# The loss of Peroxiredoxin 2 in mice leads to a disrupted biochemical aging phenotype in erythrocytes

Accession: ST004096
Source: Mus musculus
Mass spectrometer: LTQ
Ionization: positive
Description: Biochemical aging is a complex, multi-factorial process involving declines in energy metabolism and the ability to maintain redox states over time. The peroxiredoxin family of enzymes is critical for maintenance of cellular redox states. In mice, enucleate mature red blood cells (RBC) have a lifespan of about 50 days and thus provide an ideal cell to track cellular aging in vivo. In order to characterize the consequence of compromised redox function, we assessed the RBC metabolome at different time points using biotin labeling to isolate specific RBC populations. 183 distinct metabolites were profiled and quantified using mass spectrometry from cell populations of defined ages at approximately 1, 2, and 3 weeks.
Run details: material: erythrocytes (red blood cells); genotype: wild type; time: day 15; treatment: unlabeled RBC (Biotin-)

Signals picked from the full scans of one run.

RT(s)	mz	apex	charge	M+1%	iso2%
312	377.5	3.7e5	-	-	-
312	777.9	3.4e5	1	26	-
312	668.4	3.1e5	-	-	-
312	345.3	2.3e5	-	-	-
312	322.5	2.1e5	-	-	-
312	341.1	2.0e5	1	21	27
312	763.9	1.4e5	1	40	-
312	321.5	1.1e5	-	-	-
313	790.5	1.3e5	1	44	-
313	383.3	1.2e5	-	-	-
313	760.4	2.1e5	1	39	19
314	660.3	1.2e5	1	41	-
314	278.2	1.1e5	-	-	-
314	411.4	1.0e5	-	-	-
314	291.9	2.1e5	1	24	-
314	367.3	1.3e5	-	-	-
315	260.0	4.4e5	1	19	-
315	297.3	1.9e5	1	22	-
315	243.2	1.8e5	-	-	-
315	546.3	1.2e5	1	46	-
315	390.7	1.2e5	-	-	-
315	258.2	1.2e5	-	-	-
315	358.1	1.2e5	-	-	-
315	774.4	2.7e5	1	58	16
315	810.5	2.2e5	-	-	-
315	805.9	1.2e5	-	-	-
315	410.5	1.1e5	-	-	-
316	272.1	1.3e5	-	-	-
316	368.3	1.2e5	-	-	-
316	445.4	1.8e5	1	32	-
316	439.5	1.4e5	-	-	-
317	329.9	6.5e5	1	19	-
317	335.2	2.4e5	-	-	-
317	322.3	2.3e5	-	-	-
317	435.3	2.2e5	-	-	-
317	313.1	2.2e5	1	30	-
317	372.0	1.9e5	1	34	-
317	422.5	1.0e5	-	-	-
317	423.1	4.7e5	1	27	-
317	863.1	3.5e5	-	-	-
317	482.0	1.2e5	1	31	-
317	419.1	1.1e6	1	27	-
317	441.3	3.2e5	1	37	10
317	858.6	2.2e5	-	-	-
317	853.6	1.8e5	-	-	-
317	834.7	1.7e5	-	-	-
317	862.3	1.5e5	-	-	-
317	290.1	1.2e5	-	-	-
317	852.3	1.1e5	-	-	-
318	279.1	9.5e5	1	18	-
318	301.2	2.3e5	-	-	-
318	338.0	2.0e5	1	23	9
318	857.3	1.7e5	-	-	-
318	853.1	1.3e5	-	-	-
318	433.5	1.2e5	-	-	-
318	860.9	1.1e5	-	-	-
318	375.4	1.0e5	-	-	-
318	864.1	1.5e5	-	-	-
319	274.1	8.4e5	1	15	6
319	257.1	3.5e5	1	20	-
319	859.1	3.4e5	1	64	-
319	311.3	2.5e5	1	28	-
319	399.3	1.9e5	-	-	-
319	305.9	1.7e5	1	34	-
319	421.2	1.5e5	-	-	-
319	854.5	1.3e5	1	60	-
319	857.8	1.1e5	-	-	-
319	386.3	1.1e5	-	-	-
319	434.3	9.9e4	-	-	-
319	458.0	9.9e4	1	39	-
319	435.7	2.8e5	-	-	-
319	477.9	2.4e5	1	37	-
319	273.2	1.1e5	-	-	-
319	200.2	1.1e5	-	-	-
321	811.5	3.2e5	-	-	-
321	805.0	1.2e5	-	-	-
321	825.7	1.1e5	-	-	-
321	400.1	7.9e5	-	-	-
321	405.3	2.5e5	1	33	-
321	383.3	1.3e5	-	-	-
321	375.3	1.2e5	-	-	-
321	376.2	1.1e5	-	-	-
321	290.2	1.4e5	-	-	-
321	410.3	1.2e5	-	-	-
321	425.4	1.0e5	-	-	-
322	396.2	1.1e6	1	27	9
322	401.3	4.1e5	1	33	14
322	380.2	1.5e5	-	-	-
322	344.2	1.3e5	-	-	-
322	411.2	1.3e5	-	-	-
323	550.7	1.9e5	1	39	-
323	288.1	1.0e5	-	-	-
323	520.2	6.9e5	1	19	9
323	304.1	1.5e5	-	-	-
323	742.5	1.2e5	-	-	-
323	394.5	1.6e5	-	-	-
324	768.5	2.6e5	-	-	-
324	101.2	1.0e5	-	-	-
324	214.3	3.2e5	1	14	-
324	790.5	1.2e5	1	59	-
325	352.0	1.6e5	-	-	-
325	472.2	7.6e5	1	29	10
325	477.4	2.7e5	-	-	-
325	380.2	2.6e5	-	-	-
325	471.4	1.9e5	-	-	-
325	400.2	1.7e5	-	-	-
325	769.5	1.6e5	-	-	-
326	526.2	1.8e6	1	25	-
326	548.3	3.1e5	1	25	-
326	544.3	5.0e5	1	28	-
326	470.2	3.6e5	-	-	-
326	525.5	2.7e5	-	-	-
326	475.4	1.2e5	-	-	-
326	566.3	1.1e5	1	34	-
326	502.2	3.4e6	1	28	5
326	524.3	4.3e5	-	-	-
326	450.2	1.2e5	1	31	-
327	520.3	5.5e5	1	28	-
327	542.3	1.3e5	1	31	-
327	456.1	1.1e5	-	-	-
327	426.1	3.9e5	-	-	-
327	478.2	2.2e5	1	23	-
327	722.5	1.2e5	1	49	-
327	654.2	1.1e5	-	-	-
328	427.2	1.9e5	-	-	-
328	431.4	1.2e5	-	-	-
328	678.4	1.2e5	-	-	-
328	414.2	1.1e6	1	27	5
328	458.2	5.8e5	1	32	-
328	528.1	4.6e5	1	24	27
328	419.3	4.3e5	-	-	-
328	590.3	2.2e5	1	36	13
328	382.2	2.1e5	-	-	-
328	318.1	1.4e5	1	31	-
328	463.4	2.7e5	-	-	-
328	546.3	2.0e5	1	35	-
328	507.4	1.4e5	1	36	-
328	551.4	1.4e5	1	43	-
328	413.4	1.3e5	-	-	-
329	307.1	1.3e6	1	19	3
329	828.6	5.0e5	1	67	-
329	329.3	4.0e5	1	29	-
329	365.9	3.6e5	-	-	-
329	323.5	3.3e5	-	-	-
329	830.6	2.8e5	1	47	-
329	634.4	2.8e5	-	-	-
329	850.4	2.3e5	1	44	-
329	370.2	1.2e5	1	40	-
329	852.6	9.9e4	1	39	-
329	470.2	8.3e5	1	35	-
329	469.5	1.5e5	-	-	-
329	475.4	1.5e5	-	-	-
329	850.6	1.1e5	-	-	-
329	504.3	1.7e5	1	42	-
329	365.4	1.1e5	-	-	-
330	500.2	9.9e4	1	48	-
331	428.2	1.3e6	1	26	7
331	518.4	2.2e5	1	38	-
331	842.6	1.1e5	1	62	-
331	496.3	6.4e5	1	25	-
331	433.4	2.9e5	1	28	-
331	425.4	2.5e5	-	-	-
331	420.2	1.7e5	-	-	-
331	411.2	1.4e5	-	-	-
331	454.1	3.5e5	1	30	-
331	427.5	2.9e5	-	-	-
332	345.1	1.3e5	-	-	-
332	362.0	4.2e5	1	19	7
332	794.5	3.0e5	1	54	29
332	522.3	2.7e5	1	34	-
332	367.3	1.8e5	1	30	-
333	530.2	1.2e6	1	30	6
333	544.3	4.9e5	1	30	-
333	480.2	4.1e5	1	29	-
333	417.4	2.9e5	-	-	-
333	552.3	1.9e5	1	49	-
333	518.3	1.6e6	1	26	6
333	816.6	1.4e6	1	47	15
333	832.6	8.4e5	1	54	-
333	856.5	6.3e5	1	64	23
333	834.6	4.9e5	-	-	-
333	766.5	4.0e5	1	46	-
333	756.5	3.6e5	1	45	21
333	469.4	3.6e5	1	38	-
333	768.6	3.3e5	1	44	17
333	837.6	2.8e5	1	39	22
333	810.5	2.6e5	-	-	-
333	812.4	2.4e5	1	38	-
333	836.6	2.3e5	-	-	-
333	790.5	2.1e5	1	57	-
333	753.5	1.7e5	1	55	-
333	782.6	1.6e5	1	53	-
333	806.6	1.5e5	1	82	-
333	441.4	1.2e5	-	-	-
333	391.1	1.2e5	-	-	-
333	496.4	9.8e5	1	29	-
333	356.2	1.7e5	1	27	-
334	464.2	7.5e5	1	33	-
334	394.5	2.1e5	-	-	-
334	463.5	1.4e5	-	-	-
334	442.1	4.3e6	1	26	5
334	447.4	7.7e5	1	29	8
334	454.1	2.3e5	-	-	-
334	425.2	2.1e5	-	-	-
334	483.9	2.1e5	1	31	-
335	522.4	1.7e5	-	-	-
335	270.4	1.0e5	-	-	-
335	744.5	1.1e5	-	-	-
336	835.5	1.7e5	-	-	-
336	731.5	2.8e5	1	47	22
337	734.5	2.1e5	1	45	22
337	815.6	1.7e5	-	-	-
338	404.0	1.2e5	1	34	-
338	498.0	7.0e5	1	27	6
338	456.2	2.1e7	1	27	5
338	461.4	3.9e6	1	28	6
338	439.2	1.5e6	1	30	6
338	898.0	1.3e6	-	-	-
338	900.4	2.1e5	-	-	-
338	892.5	1.8e5	-	-	-
338	723.5	1.1e5	1	43	-
340	752.6	1.5e5	-	-	-
340	330.1	1.4e5	1	25	-
341	781.8	1.8e5	-	-	-
342	782.5	4.9e5	1	54	25
342	563.4	1.3e5	1	30	-
342	453.3	1.4e5	-	-	-
342	781.3	1.2e5	-	-	-
343	470.2	2.3e6	1	26	5
343	475.4	4.1e5	1	30	-
344	760.5	1.6e6	1	46	12
344	524.4	3.6e5	1	31	8
345	548.1	1.8e5	1	39	12
345	198.9	1.5e5	-	-	-
346	839.6	1.1e5	1	71	-
347	440.1	2.6e5	1	31	10
347	370.1	2.3e5	1	27	-
348	526.0	1.5e5	1	28	-
348	484.2	2.9e6	1	29	6
348	489.4	4.8e5	1	30	7
348	467.3	1.2e5	1	36	13
349	394.5	1.2e5	-	-	-
349	868.6	1.5e5	1	38	29
351	810.5	1.5e6	1	46	18
351	370.1	4.0e5	1	23	7
352	826.6	1.1e5	-	-	-
352	832.5	8.7e5	1	49	16
354	391.1	3.5e6	1	25	5
354	450.0	8.7e5	1	27	6
354	498.2	4.0e5	1	42	8
354	795.7	2.8e5	-	-	-
354	406.4	1.1e5	-	-	-
354	803.0	1.3e6	1	57	-
354	413.3	7.9e5	1	27	8
354	798.8	3.5e5	1	54	-
354	801.6	2.7e5	1	54	-
354	824.5	1.7e5	1	84	-
354	826.5	1.6e5	1	61	-
354	449.2	1.4e5	-	-	-
354	405.4	1.0e5	-	-	-
354	431.3	1.0e5	-	-	-
355	407.6	3.8e5	1	21	-
355	388.1	1.9e5	1	31	-
357	181.0	1.1e5	-	-	-
358	784.6	1.6e5	-	-	-
358	384.2	1.3e5	-	-	-
359	417.4	1.1e6	1	26	-
359	826.3	2.3e5	-	-	-
359	801.6	1.6e5	-	-	-
360	811.0	8.4e6	1	45	22
360	810.2	2.2e6	-	-	-
360	762.5	1.3e6	1	41	14
360	410.4	9.0e5	-	-	-
360	802.6	5.4e5	-	-	-
360	800.7	1.3e5	-	-	-
360	760.6	1.2e5	-	-	-
360	701.5	1.1e5	1	46	-
360	805.2	3.7e7	-	-	-
360	395.1	3.0e7	1	23	4
360	806.7	1.3e7	-	-	-
360	786.5	3.5e6	1	58	22
360	411.8	1.7e6	1	26	5
360	454.0	1.0e6	1	30	7
360	408.5	1.3e5	-	-	-
360	798.8	1.1e5	-	-	-
360	808.6	8.1e5	1	69	-
360	836.5	1.8e5	1	42	25
360	759.6	1.1e5	-	-	-
361	803.2	1.1e6	-	-	-
361	826.7	3.7e5	1	73	21
361	409.4	3.4e5	-	-	-
361	825.8	2.1e5	-	-	-
361	411.1	1.5e6	-	-	-
362	453.3	2.3e5	-	-	-
363	160.9	1.5e5	-	-	-
366	409.1	5.6e5	-	-	-
367	206.8	2.5e5	-	-	-
367	819.7	1.4e5	1	32	-
367	102.2	3.2e5	-	-	-
368	176.0	1.1e5	-	-	-
369	172.9	8.2e5	-	-	-
369	204.7	4.1e5	-	-	-
369	789.5	1.8e5	1	41	-
369	412.9	1.3e5	-	-	-
369	198.9	2.9e5	-	-	-
369	177.0	2.9e5	-	-	-
369	610.2	1.8e5	-	-	-
369	174.9	4.6e5	-	-	-
369	484.1	1.8e5	1	35	11
369	200.9	1.3e5	-	-	-
370	394.5	2.9e5	-	-	-
370	805.5	2.6e5	1	50	-
370	411.0	2.3e5	-	-	-
370	804.5	1.5e5	-	-	-
370	810.9	7.4e5	1	49	-
370	359.3	3.5e5	1	21	-
370	826.7	2.4e5	-	-	-
370	826.2	1.6e5	-	-	-
370	828.2	1.5e5	-	-	-
370	408.5	1.1e5	-	-	-
371	194.8	4.4e5	-	-	-
371	208.7	1.9e5	-	-	-
371	302.7	1.1e5	-	-	-
371	180.1	3.0e5	-	-	-
371	391.1	1.9e5	-	-	-
371	829.1	1.8e5	-	-	-
372	401.3	1.5e5	1	34	-
372	180.7	1.4e6	-	-	-
372	148.9	6.4e5	-	-	-
373	666.3	3.6e5	1	50	12
373	833.2	1.5e5	1	58	-
373	208.0	1.2e5	-	-	-
373	354.2	9.1e5	1	21	-
373	435.4	1.8e5	-	-	-
373	422.4	1.3e5	-	-	-
373	426.2	1.1e5	-	-	-
374	433.3	1.7e5	-	-	-
374	856.9	1.1e5	-	-	-
374	423.1	5.6e5	1	35	10
374	811.0	4.5e5	-	-	-
374	812.2	3.8e5	-	-	-
374	826.7	3.1e5	1	42	-
374	418.5	3.1e5	-	-	-
374	806.4	3.0e5	1	62	-
374	810.4	2.2e5	1	37	-
374	824.9	1.5e5	1	74	-
374	836.1	1.2e5	-	-	-
374	835.0	1.2e5	-	-	-
374	186.9	1.1e5	-	-	-
375	435.6	3.2e5	-	-	-
375	829.4	3.1e5	1	66	24
375	857.9	1.6e5	-	-	-
375	155.1	1.1e5	-	-	-
375	410.6	1.0e5	-	-	-
375	853.5	4.2e5	1	62	20
375	828.7	2.8e5	-	-	-
375	434.9	2.2e5	-	-	-
375	441.4	1.2e5	1	46	15
375	851.8	1.1e5	-	-	-
376	419.1	1.7e6	1	25	6
376	806.6	3.5e5	1	54	-
376	434.2	1.3e5	-	-	-
376	855.1	1.1e5	-	-	-
376	805.2	1.0e5	-	-	-
376	853.2	3.0e5	-	-	-
376	196.8	2.5e5	-	-	-
376	828.3	1.5e5	-	-	-
376	101.2	1.4e5	-	-	-
376	764.3	1.8e5	1	56	12
377	164.9	4.5e5	1	20	-
377	636.2	1.2e5	1	50	15
377	411.3	2.0e5	-	-	-
378	167.0	1.6e5	-	-	-
379	246.1	1.0e5	1	23	-
379	324.3	1.5e5	-	-	-
380	394.5	2.7e5	-	-	-
380	411.0	1.0e5	-	-	-
381	195.3	2.1e5	-	-	-
382	411.5	1.1e5	-	-	-
382	151.1	2.3e5	-	-	-
382	135.1	1.9e5	-	-	-
382	198.1	1.8e5	-	-	-
382	336.8	1.1e5	1	29	-
383	169.1	1.3e5	-	-	-
383	195.8	8.8e5	-	-	-
383	182.0	1.2e5	-	-	-
384	164.0	1.9e5	-	-	-
385	168.1	9.9e4	-	-	-
386	150.1	1.1e5	-	-	-
387	394.5	1.3e5	-	-	-
393	195.2	1.4e5	-	-	-
393	209.8	1.4e5	-	-	-
397	148.1	2.6e5	-	-	-
404	148.1	2.4e5	-	-	-
410	148.1	2.4e5	-	-	-
410	127.2	2.3e5	-	-	-
410	131.1	1.8e5	-	-	-
410	129.1	1.8e5	-	-	-
410	147.1	1.6e5	-	-	-
410	130.2	1.1e5	-	-	-
